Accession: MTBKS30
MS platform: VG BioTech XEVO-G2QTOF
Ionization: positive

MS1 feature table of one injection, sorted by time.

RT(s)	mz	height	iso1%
353	1074.498	3.3e2	-
353	1092.490	3.1e2	-
353	602.281	2.8e2	-
353	1074.521	2.8e2	-
353	435.255	2.0e2	-
353	1160.976	2.0e2	-
353	379.120	2.0e2	-
353	109.065	1.9e2	-
353	1170.967	1.7e2	-
354	605.189	2.3e2	-
354	612.277	1.4e2	-
356	623.212	1.7e2	-
356	612.301	1.7e2	-
356	603.261	1.5e2	-
356	504.292	1.4e2	-
356	147.928	1.3e2	-
360	102.015	1.5e2	-
360	149.929	1.3e2	-
361	139.988	1.7e2	-
361	469.251	1.3e2	-
361	568.247	1.3e2	-
362	509.191	2.3e2	-
362	531.211	1.8e2	-
362	537.257	1.5e2	-
362	521.304	1.9e2	-
362	102.012	1.2e2	-
362	1005.526	3.3e2	72
362	449.235	2.5e2	31
362	546.310	2.1e2	-
362	549.339	1.5e2	-
362	1005.498	1.5e2	-
362	291.601	1.2e2	-
363	509.177	2.0e2	-
363	169.120	1.7e2	-
363	300.167	1.6e2	-
363	541.225	3.1e2	-
364	467.241	1.7e2	-
364	224.165	2.8e2	-
364	533.233	1.6e2	-
364	548.316	4.1e2	-
364	169.977	3.0e2	-
364	90.508	1.9e2	-
364	102.012	1.7e2	-
364	125.093	1.7e2	-
365	558.289	2.9e2	-
365	533.215	1.4e2	-
365	112.517	1.6e2	-
365	568.235	2.0e2	-
366	142.123	2.7e2	-
366	551.224	1.5e2	-
366	190.955	1.3e2	-
366	153.128	2.1e2	-
366	147.930	1.8e2	-
366	224.165	4.1e2	-
366	184.984	3.2e2	-
366	89.508	1.8e2	-
366	111.521	1.5e2	-
366	130.007	4.2e2	-
366	186.958	2.7e2	-
366	156.993	2.3e2	-
366	533.221	1.4e2	-
367	130.968	2.0e2	-
367	90.505	1.6e2	-
367	169.124	1.8e2	-
367	149.932	1.6e2	-
367	239.166	1.5e2	-
367	153.124	1.5e2	-
367	533.238	1.3e2	-
367	113.015	1.4e2	-
367	182.984	2.7e2	-
367	111.519	1.5e2	-
367	186.982	1.4e2	-
368	110.020	2.9e2	-
368	295.223	2.2e2	-
368	283.175	2.0e2	-
368	186.954	2.0e2	-
368	225.150	1.3e2	-
368	143.039	2.7e2	-
368	130.966	2.2e2	-
368	553.242	1.4e2	-
368	504.301	1.6e2	-
368	156.990	1.3e2	-
368	469.257	3.7e2	-
368	112.518	1.3e2	-
368	223.989	1.3e2	-
368	154.990	1.3e2	-
369	128.949	2.7e2	-
369	451.247	1.4e2	-
369	284.167	1.4e2	-
369	638.250	1.3e2	-
369	169.975	2.7e2	-
369	163.037	2.3e2	-
370	182.961	1.9e2	-
370	195.137	1.3e2	-
371	172.103	2.8e2	-
371	489.286	2.3e2	-
371	142.122	2.2e2	-
371	1082.740	1.4e2	-
371	443.318	1.2e2	-
371	568.233	3.2e2	-
371	533.237	1.8e2	-
372	533.221	4.2e2	-
372	604.278	1.8e2	-
372	397.137	1.4e2	-
372	453.263	1.6e2	-
372	499.212	1.3e2	-
372	223.986	1.8e2	-
372	279.234	1.4e2	-
372	536.225	2.8e2	-
372	391.261	2.7e2	-
372	102.013	2.0e2	-
372	188.955	1.3e2	-
373	625.208	2.6e2	-
373	169.123	1.7e2	-
373	241.192	2.5e2	-
373	518.231	2.0e2	-
373	420.257	1.4e2	-
374	1042.528	2.6e2	-
374	419.260	2.4e2	-
374	455.268	1.4e2	-
374	536.239	4.2e2	-
374	111.523	1.6e2	-
374	171.153	1.3e2	-
374	568.242	1.3e2	-
375	607.202	2.8e2	-
375	425.266	2.6e2	-
375	389.244	1.6e2	-
375	515.212	2.2e2	-
375	485.248	1.7e2	-
375	1121.490	1.6e2	-
375	267.178	1.6e2	-
375	614.307	1.3e2	-
375	1059.540	1.3e2	-
375	586.265	3.4e2	-
375	1041.529	3.1e2	-
375	417.239	2.7e2	-
375	143.040	2.0e2	-
375	586.287	1.3e2	-
376	472.285	3.5e2	-
376	586.273	2.5e2	-
376	453.271	2.7e2	31
376	436.261	1.9e2	-
376	130.010	1.8e2	-
376	169.974	1.5e2	-
377	90.506	1.8e2	-
377	607.203	2.2e2	-
377	586.251	1.6e2	-
378	171.140	1.8e2	-
378	190.953	1.6e2	-
378	567.230	2.3e2	-
380	293.214	1.3e2	-
380	535.237	2.6e2	-
380	505.187	2.2e2	-
380	169.126	1.9e2	-
380	130.965	2.7e2	-
380	186.955	1.9e2	-
380	567.204	1.8e2	-
380	143.036	1.7e2	-
380	147.930	1.4e2	-
380	169.121	1.3e2	-
380	199.988	1.3e2	-
380	171.151	1.3e2	-
381	509.188	2.7e2	-
381	184.987	2.4e2	-
381	102.015	1.4e2	-
381	1082.594	1.3e2	-
381	153.128	2.0e2	-
381	527.244	1.4e2	-
381	139.990	1.3e2	-
381	149.929	1.9e2	-
381	113.016	1.2e2	-
381	285.185	3.2e2	-
381	184.984	2.4e2	-
382	453.258	3.5e2	-
382	110.020	2.8e2	-
382	171.141	2.7e2	-
382	102.012	2.1e2	-
382	186.957	1.9e2	-
382	471.275	2.3e2	-
382	285.179	1.8e2	-
382	267.177	1.7e2	-
382	185.157	1.3e2	-
382	169.972	1.6e2	-
382	182.963	1.3e2	-
382	295.226	2.5e2	-
383	143.037	2.4e2	-
383	163.037	2.3e2	-
383	171.147	2.0e2	-
383	223.985	1.6e2	-
383	197.152	1.3e2	-
383	130.006	4.2e2	-
383	239.168	1.7e2	-
383	169.125	1.4e2	-
383	185.153	1.9e2	-
383	470.266	1.7e2	-
383	293.214	1.5e2	-
383	148.058	1.3e2	-
384	90.505	2.0e2	-
384	1082.453	1.9e2	-
384	186.952	1.5e2	-
